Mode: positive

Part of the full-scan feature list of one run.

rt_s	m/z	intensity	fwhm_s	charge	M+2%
622	354.269	2.8e1	3	-	-
622	110.519	6.1e0	6	-	-
623	111.985	1.8e1	3	-	-
623	366.645	9.1e0	4	-	-
623	126.957	7.1e0	3	-	-
623	184.988	2.3e1	2	-	-
624	497.299	4.1e1	4	-	-
624	159.961	1.2e1	5	-	-
624	100.509	2.9e1	29	-	-
624	130.013	9.1e0	4	-	-
624	102.129	6.1e0	6	-	-
625	139.986	3.6e1	9	-	-
625	100.015	8.1e0	3	-	-
625	110.522	7.1e0	2	-	-
626	186.957	3.9e1	8	-	-
626	102.017	1.0e1	3	-	-
627	171.992	1.2e1	5	-	-
627	115.968	2.2e1	7	-	-
627	117.964	8.1e0	8	-	-
627	287.630	6.1e0	5	-	-
628	113.015	1.4e1	12	-	-
628	102.024	7.1e0	9	-	-
628	130.967	3.2e1	12	-	-
628	154.991	2.0e1	13	-	-
628	112.522	1.7e1	4	-	-
628	149.958	6.0e0	4	-	-
629	112.964	1.2e1	5	-	-
629	243.881	9.1e0	4	-	-
629	111.983	2.0e1	6	-	-
629	184.982	1.8e1	3	-	-
629	141.003	8.0e0	5	-	-
630	158.008	2.3e1	6	-	-
630	102.008	5.9e0	3	-	-
631	236.941	7.1e0	8	-	-
632	241.880	1.9e1	5	-	-
632	492.269	1.8e1	8	-	-
632	452.247	9.1e0	6	-	-
632	369.140	1.3e1	3	-	-
633	731.275	5.1e1	11	-	-
633	695.404	4.9e1	6	-	-
633	515.324	2.8e1	8	1	-
633	137.965	6.1e0	6	-	-
633	287.112	6.1e0	5	-	-
633	186.962	3.9e1	6	-	-
633	145.937	1.5e1	6	-	-
633	112.517	1.3e1	9	-	-
633	117.956	1.1e1	5	-	-
634	471.073	8.1e0	6	-	-
634	497.299	3.1e1	6	-	-
634	101.068	7.1e0	6	-	-
635	366.148	1.7e1	5	-	-
635	114.964	6.2e0	8	-	-
635	569.231	1.5e1	5	-	-
636	367.145	5.0e1	8	2	-
636	141.961	4.6e1	12	-	-
636	705.322	2.3e1	7	-	-
636	468.311	1.1e1	6	-	-
637	171.998	9.1e0	4	-	-
638	111.519	2.2e1	30	-	-
638	241.881	1.8e1	4	-	-
639	478.265	1.6e1	4	-	-
639	153.989	1.1e1	5	-	-
639	704.821	7.1e0	4	-	-
639	695.403	3.1e1	5	-	-
639	158.002	2.3e1	7	-	-
639	102.026	1.0e1	4	-	-
639	145.928	6.8e0	5	-	-
639	678.364	5.7e0	4	-	-
640	701.360	2.1e1	5	-	-
640	659.351	2.0e1	3	-	-
640	169.980	1.6e1	11	-	-
640	262.228	9.1e0	6	-	-
640	303.884	7.1e0	3	-	-
640	130.972	2.8e1	4	-	-
640	497.301	2.0e1	4	-	-
640	336.257	1.3e1	5	-	-
640	114.020	9.1e0	6	-	-
641	139.987	2.6e1	5	-	-
641	130.010	1.2e1	4	-	-
641	732.277	1.4e1	3	-	-
641	286.114	9.1e0	5	-	-
642	141.962	4.0e1	9	-	-
642	114.967	1.4e1	5	-	-
642	169.975	1.1e1	8	-	-
642	112.955	7.7e0	2	-	-
642	156.974	1.1e1	5	-	-
643	100.509	3.5e1	53	-	-
643	139.991	3.0e1	7	-	-
643	184.981	2.4e1	6	-	-
643	186.965	4.0e1	6	-	-
643	158.006	2.8e1	7	-	-
644	100.011	1.4e1	3	-	-
644	140.999	1.4e1	6	-	-
644	492.280	3.2e1	6	-	-
644	112.519	1.2e1	9	-	-
644	149.950	7.1e0	3	-	-
646	130.968	3.9e1	11	1	-
646	165.992	9.1e0	5	-	-
647	184.985	1.7e1	3	-	-
647	101.506	6.5e0	8	-	-
647	114.968	9.1e0	4	-	-
648	115.966	2.3e1	18	-	-
649	156.975	1.1e1	5	-	-
649	101.015	8.1e0	5	-	-
649	139.987	3.9e1	7	-	-
649	186.957	3.9e1	3	-	-
649	241.890	2.3e1	4	-	-
649	143.960	2.1e1	4	-	-
650	128.953	3.8e1	3	-	-
650	113.015	1.2e1	7	-	-
650	153.992	7.1e0	5	-	-
651	139.021	5.6e0	5	-	-
651	138.986	5.6e0	4	-	-
652	241.884	1.8e1	5	-	-
653	140.999	1.4e1	4	-	-
653	130.010	1.8e1	7	-	-
653	110.518	7.1e0	6	-	-
655	111.984	1.9e1	13	-	-
655	142.990	9.1e0	4	-	-
655	101.508	7.1e0	8	-	-
656	130.970	3.0e1	3	1	-
656	113.013	1.5e1	6	-	-
656	184.985	2.0e1	3	-	-
656	145.947	1.4e1	4	-	-
656	351.155	1.3e1	4	-	-
657	128.954	3.9e1	8	-	-
657	171.992	6.1e0	3	-	-
657	101.072	1.0e1	5	-	-
658	110.522	7.1e0	3	-	-
658	130.007	1.9e1	5	-	-
658	112.963	1.1e1	4	-	-
659	331.136	1.8e1	6	-	-
659	140.996	1.3e1	3	-	-
659	279.220	9.1e0	5	-	-
659	139.025	8.1e0	4	-	-
659	111.522	3.0e1	14	-	-
659	259.199	9.1e0	4	-	-
660	330.131	1.2e1	7	-	-
660	313.902	6.1e0	5	-	-
660	153.990	6.1e0	4	-	-
660	143.961	2.7e1	7	-	-
661	112.520	1.6e1	12	-	-
661	159.969	1.2e1	5	-	-
661	333.131	1.1e1	6	-	-
661	163.987	6.1e0	5	-	-
662	112.514	1.2e1	4	-	-
662	102.092	6.1e0	7	-	-
663	130.968	4.2e1	5	-	-
663	186.958	3.7e1	9	-	-
663	595.292	1.1e1	4	-	-
664	242.886	6.1e0	4	-	-
664	115.966	1.7e1	5	-	-
665	111.982	1.8e1	6	-	-
665	259.210	1.4e1	4	-	-
665	117.960	9.9e0	8	-	-
666	487.244	4.6e1	5	1	-
666	102.011	9.1e0	7	-	-
667	469.232	3.4e1	7	-	-
667	241.888	1.5e1	5	-	-
667	158.002	2.6e1	8	-	-
667	101.010	6.1e0	6	-	-
668	169.977	1.0e1	4	-	-
668	125.975	6.1e0	4	-	-
669	112.518	1.6e1	3	-	-
669	100.010	9.1e0	3	-	-
669	563.157	7.7e0	4	-	-
670	110.018	4.1e1	129	-	-
670	115.970	1.8e1	6	-	-
670	182.189	5.7e0	5	-	-
671	113.966	4.8e1	19	-	-
671	101.006	6.1e0	4	-	-
672	487.242	4.1e1	4	-	-
672	115.964	2.4e1	7	-	-
672	505.254	4.1e1	4	-	-
673	128.951	3.9e1	25	-	-
673	186.957	3.5e1	4	-	-
673	182.964	1.8e1	4	-	-
673	100.959	6.1e0	7	-	-
673	542.319	1.5e1	4	-	-
673	144.976	8.1e0	3	-	-
674	130.967	3.1e1	13	-	-
674	452.247	2.6e1	5	-	-
674	412.206	1.9e1	7	-	-
674	182.991	1.3e1	6	-	-
674	337.276	2.2e1	5	-	-
674	288.634	8.1e0	5	-	-
675	562.278	1.3e1	3	-	-
675	100.009	6.1e0	4	-	-
675	101.506	8.1e0	6	-	-
676	633.199	4.5e1	4	-	-
676	561.262	2.8e1	3	-	-
676	452.237	2.6e1	6	-	-
676	140.998	1.5e1	5	-	-
676	596.312	2.8e1	4	-	-
676	601.261	1.7e1	5	-	-
676	113.013	1.6e1	5	-	-
676	145.960	1.5e1	4	-	-
676	112.963	1.4e1	2	-	-
676	638.195	1.4e1	6	-	-
677	633.189	4.4e1	5	-	-
677	178.995	6.1e0	5	-	-
678	635.195	3.4e1	5	-	-
678	542.328	1.0e1	3	-	-
678	632.197	2.4e1	2	-	-
678	532.334	2.2e1	4	-	-
679	580.279	3.8e1	4	-	-
679	335.260	1.9e1	4	-	-
679	182.967	1.6e1	4	-	-
679	354.276	2.6e1	9	-	-
679	158.001	2.2e1	6	-	-
679	546.365	9.1e0	3	-	-
680	111.521	2.7e1	10	-	-
680	100.012	1.1e1	6	-	-
680	117.959	1.0e1	10	-	-
680	184.987	3.1e1	9	-	-
680	143.958	2.7e1	7	-	-
680	602.265	6.1e0	4	-	-
681	523.280	3.3e1	7	-	-
681	537.297	2.5e1	3	-	-
681	125.972	6.1e0	5	-	-
681	163.988	6.1e0	6	-	-
682	165.988	1.0e1	5	-	-
683	111.981	1.3e1	4	-	-
683	497.309	2.8e1	4	-	-
683	154.991	1.8e1	4	-	-
684	112.518	2.0e1	12	-	-
684	117.967	1.0e1	5	-	-
685	532.348	1.3e1	5	-	-
685	600.177	8.1e0	4	-	-
686	336.273	2.7e1	3	-	-
686	982.528	2.1e1	8	-	-
686	561.386	9.1e0	4	-	-
686	470.242	3.9e1	4	-	-
686	559.174	2.9e1	6	-	-
686	158.003	1.9e1	6	-	-
686	275.197	1.3e1	4	-	-
686	277.223	6.9e0	5	-	-
687	470.228	4.0e1	5	-	-
687	130.970	3.1e1	4	-	-
687	259.208	2.8e1	5	-	-
687	241.193	1.8e1	4	-	-
687	410.193	9.1e0	6	-	-
687	100.007	8.1e0	7	-	-
687	309.203	8.1e0	7	-	-
687	102.092	6.1e0	5	-	-
688	527.235	4.4e1	10	-	-
688	558.169	3.4e1	8	-	-
688	453.240	1.0e1	3	-	-
689	505.251	4.1e1	7	-	-
689	113.967	3.8e1	4	-	-
689	489.257	3.3e1	7	-	-
689	413.211	1.6e1	3	-	-
689	508.284	1.0e1	3	-	-
689	287.625	2.1e1	4	-	-
690	507.264	3.7e1	10	-	-
690	101.504	5.5e0	8	-	-
691	139.988	3.9e1	24	-	-
691	336.257	3.3e1	7	-	-
691	112.960	9.7e0	5	-	-
691	539.749	6.1e0	3	-	-
691	158.001	1.8e1	8	-	-
691	577.229	8.6e0	5	-	-
692	112.518	1.6e1	6	-	-
692	636.196	1.4e1	5	-	-
692	621.240	6.1e0	6	-	-
692	543.330	6.1e0	4	-	-
692	211.039	6.1e0	3	-	-
692	413.212	1.3e1	5	-	-
692	984.544	6.1e0	4	-	-
693	113.964	5.0e1	17	-	-
693	471.231	2.1e1	4	-	-
693	529.238	1.3e1	5	-	-
693	334.250	2.7e1	5	-	-
693	601.251	1.1e1	5	-	-
693	540.758	8.1e0	4	-	-
694	560.375	4.4e1	6	-	-
694	546.362	4.0e1	7	-	-
694	633.191	2.9e1	8	-	-
694	259.208	2.3e1	3	-	-
694	261.218	5.0e1	3	-	-
694	101.071	1.4e1	7	-	-
694	288.630	1.4e1	3	-	-
694	406.176	8.1e0	5	-	-
695	141.962	3.3e1	4	-	-
695	112.515	1.2e1	6	-	-
695	240.091	8.1e0	3	-	-
695	516.333	7.1e0	5	-	-
695	258.903	7.9e0	4	-	-
696	532.353	5.0e1	9	-	-
696	115.964	2.2e1	14	-	-
696	533.344	1.9e1	3	-	-
696	287.627	1.5e1	3	-	-
696	130.010	1.2e1	5	-	-
696	111.522	2.4e1	9	-	-
696	117.960	1.5e1	7	-	-
696	137.974	8.3e0	5	-	-
697	112.960	1.2e1	5	-	-
697	143.957	2.6e1	5	-	-
698	581.267	1.1e1	5	-	-
698	477.171	6.1e0	6	-	-
698	543.760	6.1e0	4	-	-
699	241.882	2.0e1	3	-	-
699	243.208	1.5e1	6	-	-
699	632.206	1.2e1	4	-	-
699	597.305	4.3e1	4	-	-
699	113.014	1.8e1	7	-	-
700	620.273	7.1e0	5	-	-
700	102.014	6.5e0	5	-	-
700	111.983	1.7e1	8	-	-
700	478.299	1.4e1	3	-	-
701	140.999	1.9e1	9	-	-
702	186.959	3.5e1	4	-	-
702	112.517	2.5e1	4	-	-
702	223.983	1.1e1	4	-	-
703	143.962	3.0e1	9	-	-
703	128.953	2.7e1	30	-	-
703	178.995	7.1e0	4	-	-
703	309.213	6.7e0	5	-	-
703	523.296	2.3e1	5	-	-
703	102.010	6.1e0	4	-	-
705	124.963	7.1e0	6	-	-
705	163.991	6.1e0	5	-	-
705	651.225	6.1e0	6	-	-
705	110.018	3.5e1	37	-	-
705	243.879	1.3e1	6	-	-
706	337.270	5.1e1	6	-	-
706	159.966	1.1e1	6	-	-
706	100.009	1.0e1	7	-	-
706	141.958	5.0e1	6	-	-
706	1103.830	8.1e0	3	-	-
707	117.955	9.1e0	3	-	-
707	143.965	3.2e1	5	-	-
708	184.990	3.5e1	5	-	-
708	523.275	2.4e1	5	-	-
708	112.515	1.5e1	7	-	-
708	1103.329	6.1e0	4	-	-
708	280.238	2.0e1	6	-	-
709	163.995	8.1e0	4	-	-
709	114.973	7.1e0	4	-	-
709	101.009	5.9e0	3	-	-
709	186.961	3.7e1	4	-	-
709	520.340	1.1e1	7	-	-
710	146.993	6.7e0	3	-	-
710	158.001	1.8e1	7	-	-
710	140.965	1.1e1	5	-	-
710	112.959	1.1e1	3	-	-
710	167.988	8.1e0	4	-	-
710	1104.276	6.1e0	4	-	-
711	140.997	2.6e1	3	-	-
711	523.285	2.2e1	3	-	-
711	113.013	1.7e1	6	-	-
711	117.961	1.0e1	5	-	-
711	101.507	7.1e0	4	-	-
711	102.029	6.1e0	2	-	-
711	489.258	4.1e1	8	-	-
711	112.519	2.0e1	16	-	-
711	178.992	8.1e0	7	-	-
712	101.069	1.3e1	8	-	-
712	184.986	3.7e1	17	-	-
712	141.003	1.5e1	5	-	-
713	138.972	1.1e1	6	-	-
713	110.518	7.0e0	4	-	-
714	112.516	1.4e1	5	-	-
714	143.963	3.2e1	8	-	-
714	158.007	1.7e1	3	-	-
714	101.073	1.5e1	8	-	-
714	748.537	1.0e1	6	-	-
715	143.037	6.1e0	2	-	-
715	115.969	2.4e1	7	-	-
715	113.017	1.9e1	5	-	-
716	496.343	4.4e1	4	-	-
716	111.520	3.8e1	50	-	-
717	158.002	1.9e1	8	-	-
717	165.990	1.3e1	6	-	-
718	507.274	2.3e1	4	-	-
718	660.485	1.8e1	5	-	-
718	577.384	1.1e1	5	-	-
719	434.234	7.1e0	4	-	-
719	141.959	4.5e1	7	-	-
719	100.511	4.5e1	7	-	-
719	528.413	3.8e1	5	-	-
719	498.396	2.3e1	7	-	-
719	113.014	2.2e1	5	-	-
720	433.237	2.1e1	7	-	-
720	112.962	9.1e0	9	-	-
720	125.962	6.1e0	2	-	-
720	100.010	1.3e1	3	-	-
720	337.274	1.0e1	2	-	-
721	139.989	4.6e1	25	-	-
721	322.298	2.1e1	6	-	-
722	577.373	1.0e1	4	-	-
722	142.958	5.6e0	4	-	-
723	445.308	5.0e1	5	-	-
723	143.963	2.8e1	9	-	-
723	423.328	2.5e1	6	-	-
723	572.439	2.3e1	5	-	-
723	139.992	4.5e1	4	-	-
723	396.333	4.1e1	3	-	-
723	130.970	2.6e1	8	-	-
723	529.410	1.4e1	5	-	-
